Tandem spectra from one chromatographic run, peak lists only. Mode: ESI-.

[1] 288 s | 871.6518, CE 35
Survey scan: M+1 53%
strong (>30%): 811.631
medium (5-30%): 349.668 735.724 724.069 650.612 325.377 449.316 143.988 147.003 104.979 95.903

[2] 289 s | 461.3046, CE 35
strong (>30%): 461.305
medium (5-30%): 446.340 264.933 178.063 116.119

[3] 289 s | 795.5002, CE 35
strong (>30%): 795.502
medium (5-30%): 241.216 354.710 400.164 241.270 281.135 155.092 134.953

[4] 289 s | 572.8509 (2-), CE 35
strong (>30%): 173.406
medium (5-30%): 526.337 545.775 1089.974 174.955 726.252 477.510 281.222 188.925 242.942 267.183 319.155 299.234 148.340 157.513 172.988 132.417 161.621 137.140 170.008 123.199 112.053 131.230 112.985

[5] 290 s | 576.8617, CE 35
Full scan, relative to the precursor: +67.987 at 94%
strong (>30%): 174.955 304.912
medium (5-30%): 152.181 214.260 122.063

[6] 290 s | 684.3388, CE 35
strong (>30%): 112.985 506.321 638.417 506.892
medium (5-30%): 224.254 238.848

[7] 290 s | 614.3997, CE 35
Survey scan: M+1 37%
strong (>30%): 173.178 89.062 427.665 171.101 82.889 518.624 294.207 82.892

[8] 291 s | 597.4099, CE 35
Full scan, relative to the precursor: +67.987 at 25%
strong (>30%): 243.055 324.117 141.959 140.166 114.049 138.933 82.065 114.930

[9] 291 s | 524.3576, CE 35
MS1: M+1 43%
strong (>30%): 180.035 92.967 334.714 400.345 135.919 508.494

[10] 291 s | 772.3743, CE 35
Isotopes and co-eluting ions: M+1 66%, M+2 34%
strong (>30%): 462.285 158.975 726.478 100.933 594.382 472.909 461.701 274.034 671.761 181.972 243.754
medium (5-30%): 293.711 196.082 121.991 127.881

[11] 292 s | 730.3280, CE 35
strong (>30%): 552.339 684.435 100.934 462.288 594.384 158.976
medium (5-30%): 120.907 375.242 393.161 366.794 221.755 163.923 123.134 101.990 253.920

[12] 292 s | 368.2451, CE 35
strong (>30%): 324.092 296.097 224.076
medium (5-30%): 199.045 284.067 268.065 99.964 68.928 99.090 108.970

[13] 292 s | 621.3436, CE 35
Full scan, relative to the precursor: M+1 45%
strong (>30%): 100.933 158.975 372.056 130.043 462.059 201.258

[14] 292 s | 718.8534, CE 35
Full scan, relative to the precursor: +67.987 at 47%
strong (>30%): 174.956 310.871 97.105 120.004 670.377 315.723 121.013 107.117

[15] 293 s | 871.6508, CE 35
strong (>30%): 811.631
medium (5-30%): 524.022 729.256 516.581 332.756 174.829 103.001 95.955

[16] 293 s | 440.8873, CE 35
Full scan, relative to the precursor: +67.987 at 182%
strong (>30%): 174.955 304.913 146.960 92.003 325.070
medium (5-30%): 299.918

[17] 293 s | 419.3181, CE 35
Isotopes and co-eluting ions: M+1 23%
strong (>30%): 89.024 357.283
medium (5-30%): 104.018 284.930 145.020 184.114 310.340 79.891

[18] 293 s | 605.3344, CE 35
strong (>30%): 100.933 158.975 115.920
medium (5-30%): 86.907 526.675 79.036 221.776

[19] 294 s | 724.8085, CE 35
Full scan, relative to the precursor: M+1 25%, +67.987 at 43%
strong (>30%): 248.900 384.874 112.986 316.888 316.948 325.039 612.151 169.100 220.043 139.837

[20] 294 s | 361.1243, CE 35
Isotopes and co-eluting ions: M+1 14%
strong (>30%): 61.988
medium (5-30%): 81.040 221.035 314.682 81.906 81.986 65.029 121.000 249.800 113.091

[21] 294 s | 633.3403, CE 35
strong (>30%): 604.864 307.138 387.691 456.034 539.708 219.093 302.359 86.012

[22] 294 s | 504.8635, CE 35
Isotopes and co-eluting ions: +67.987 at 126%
strong (>30%): 164.927 174.955 188.134 187.071 259.755 145.164 153.172

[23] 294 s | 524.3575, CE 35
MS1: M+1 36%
strong (>30%): 82.921 341.138 92.113 92.072 255.744 125.897 284.685 96.105 82.985 90.964

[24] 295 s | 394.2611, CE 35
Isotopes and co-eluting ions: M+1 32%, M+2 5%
strong (>30%): 116.050 191.946
medium (5-30%): 180.892 188.043 370.455 126.855 153.927 74.961 76.989

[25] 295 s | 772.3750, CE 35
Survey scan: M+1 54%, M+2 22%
strong (>30%): 441.962 727.482 385.374 100.933 274.994 198.159 120.880 121.135 104.887 119.153

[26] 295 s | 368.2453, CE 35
strong (>30%): 324.092 224.076 296.097
medium (5-30%): 199.045 264.034 85.045

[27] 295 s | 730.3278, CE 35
strong (>30%): 684.437 552.340 462.287 100.934 594.383 158.975
medium (5-30%): 350.347 115.921 303.903 579.313

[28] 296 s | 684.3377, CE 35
strong (>30%): 112.985 506.319 242.231 81.921 638.416 253.219 341.760 572.046 262.852 336.109

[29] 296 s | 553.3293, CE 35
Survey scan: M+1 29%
strong (>30%): 158.975 100.933 217.134 327.255 226.896 354.837 488.591 204.758 479.321 461.142 102.880 93.954 138.951

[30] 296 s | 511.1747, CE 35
strong (>30%): 333.072 465.169 102.956 315.062 112.985
medium (5-30%): 238.870 260.883 160.091 374.844 306.918 504.516 105.999 284.960 85.048

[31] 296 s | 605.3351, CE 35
strong (>30%): 158.975 100.933 115.920
medium (5-30%): 427.261 505.505 340.070 106.919 117.995 430.772 145.973 295.268 130.127 90.112

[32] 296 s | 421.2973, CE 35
strong (>30%): 89.024 148.956 258.188 375.273 408.391 190.949 192.063 78.061

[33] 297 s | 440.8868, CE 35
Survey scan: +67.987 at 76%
strong (>30%): 174.955 304.912 146.961 370.134
medium (5-30%): 134.165 257.144 80.893 333.864

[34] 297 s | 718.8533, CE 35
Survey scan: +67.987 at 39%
strong (>30%): 174.957 478.254 242.943 184.830

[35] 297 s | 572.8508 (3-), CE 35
strong (>30%): 173.408 147.307 147.317
medium (5-30%): 147.298 526.338 147.326 480.293 300.901 164.927 723.754 971.844 1126.827 1203.455 174.955 729.475 288.722 175.799 150.444 147.289 147.280 152.428

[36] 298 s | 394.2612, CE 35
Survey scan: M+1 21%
strong (>30%): 116.050 191.945
medium (5-30%): 241.015 352.812 149.871 263.159 274.777 100.973

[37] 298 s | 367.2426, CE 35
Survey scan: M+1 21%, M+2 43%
strong (>30%): 324.092 224.076 296.096
medium (5-30%): 199.044 179.017 268.066 209.184 222.023

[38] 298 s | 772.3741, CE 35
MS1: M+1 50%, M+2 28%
strong (>30%): 594.381 100.933 158.975 462.285 726.480 115.920 511.351 287.145
medium (5-30%): 152.897 182.057 114.978 121.836 121.879 115.969 124.093

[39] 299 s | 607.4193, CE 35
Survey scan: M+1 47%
strong (>30%): 100.933 302.297 195.007 406.355 391.192 158.975 201.095 402.302

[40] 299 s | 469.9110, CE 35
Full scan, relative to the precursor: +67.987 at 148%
strong (>30%): 129.975 297.687 362.908 155.053 145.117 69.994 214.912 239.169 164.943

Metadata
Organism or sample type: Homo sapiens
Acquired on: Obitrap ID-X Tribrid
Sample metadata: material: tibial bone; time: 790 days post-mortem; decomposition stage: Skeletonised; clinical group: deceased body donor; method: HILIC, negative ESI, metabolomics
Data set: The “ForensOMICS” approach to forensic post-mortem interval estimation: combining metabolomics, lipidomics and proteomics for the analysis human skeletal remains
